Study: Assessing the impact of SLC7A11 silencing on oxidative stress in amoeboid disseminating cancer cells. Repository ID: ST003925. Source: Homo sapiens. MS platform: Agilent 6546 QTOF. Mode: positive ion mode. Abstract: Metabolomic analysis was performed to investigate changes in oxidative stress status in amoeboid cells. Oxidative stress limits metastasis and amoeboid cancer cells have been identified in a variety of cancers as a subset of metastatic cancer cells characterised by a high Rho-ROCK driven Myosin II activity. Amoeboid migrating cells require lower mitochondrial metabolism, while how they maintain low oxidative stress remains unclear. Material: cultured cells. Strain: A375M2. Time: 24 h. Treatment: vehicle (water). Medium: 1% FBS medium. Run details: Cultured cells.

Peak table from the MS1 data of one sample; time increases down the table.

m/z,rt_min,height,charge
278.905,10.06,1.0e4,-
587.324,10.06,8.3e3,-
413.205,10.06,6.5e3,-
105.953,10.07,7.3e3,-
370.159,10.09,1.8e4,-
491.123,10.11,6.0e3,-
160.075,10.11,5.6e3,-
565.280,10.12,2.1e4,1
539.264,10.12,1.6e4,1
847.446,10.12,1.5e4,1
202.085,10.12,1.2e4,-
697.357,10.12,1.1e4,1
360.173,10.12,6.0e3,-
585.285,10.14,2.9e4,1
133.031,10.14,2.6e4,-
547.329,10.14,1.9e4,-
319.068,10.14,1.8e4,-
489.014,10.14,1.5e4,-
202.106,10.14,1.1e4,-
296.150,10.14,9.9e3,-
637.300,10.14,8.4e3,-
313.052,10.14,8.3e3,-
126.127,10.14,6.8e3,-
247.109,10.14,6.6e3,-
435.217,10.16,1.1e4,1
510.995,10.16,9.6e3,-
227.101,10.16,9.5e3,-
199.106,10.16,8.1e3,-
377.176,10.16,5.9e3,-
453.341,10.17,2.0e4,1
491.295,10.17,6.1e3,-
414.129,10.19,3.7e4,1
290.137,10.19,9.6e3,-
392.147,10.19,9.4e3,-
198.952,10.21,3.3e4,-
295.095,10.21,2.1e4,-
290.194,10.21,1.7e4,-
669.306,10.21,1.6e4,1
457.069,10.21,1.4e4,-
183.112,10.21,1.3e4,-
631.350,10.21,1.0e4,-
309.103,10.21,7.6e3,-
458.154,10.21,7.4e3,-
886.519,10.21,6.9e3,1
446.239,10.21,5.8e3,-
183.148,10.22,2.4e4,-
112.111,10.22,2.4e4,-
493.039,10.22,2.0e4,1
113.070,10.22,2.0e4,-
144.065,10.22,1.8e4,-
891.472,10.22,1.7e4,1
169.133,10.22,1.6e4,-
158.116,10.22,1.3e4,-
457.231,10.22,1.3e4,-
125.070,10.22,1.3e4,-
647.020,10.22,1.1e4,-
551.235,10.22,8.9e3,-
325.123,10.22,8.5e3,-
669.001,10.22,8.1e3,-
515.020,10.22,8.1e3,-
142.158,10.22,8.1e3,-
251.101,10.22,7.6e3,-
455.080,10.22,7.3e3,-
690.984,10.22,7.1e3,-
341.100,10.22,6.6e3,-
499.055,10.22,6.4e3,-
477.064,10.22,6.2e3,-
138.090,10.22,6.2e3,-
141.065,10.22,6.0e3,-
749.179,10.22,5.5e3,-
372.218,10.24,1.4e4,2
258.163,10.24,1.2e4,-
190.179,10.24,1.2e4,-
954.848,10.24,7.0e3,-
1071.204,10.24,7.0e3,-
382.186,10.24,5.6e3,-
743.428,10.26,2.4e4,1
857.467,10.26,1.9e4,-
779.425,10.26,1.7e4,-
857.265,10.26,1.6e4,2
779.788,10.26,1.4e4,-
952.515,10.26,1.4e4,-
779.879,10.26,9.7e3,-
1071.334,10.26,9.3e3,2
952.287,10.26,7.8e3,3
955.067,10.26,6.5e3,-
779.971,10.26,5.9e3,-
779.697,10.27,2.1e4,-
779.517,10.27,1.7e4,-
347.166,10.27,1.7e4,-
857.659,10.27,1.2e4,-
952.407,10.27,1.2e4,3
779.334,10.27,1.2e4,-
591.355,10.27,1.2e4,-
952.852,10.27,1.2e4,-
1071.579,10.27,1.0e4,-
1071.453,10.27,9.8e3,-
714.726,10.27,9.4e3,-
714.644,10.27,8.0e3,3
954.960,10.27,7.4e3,-
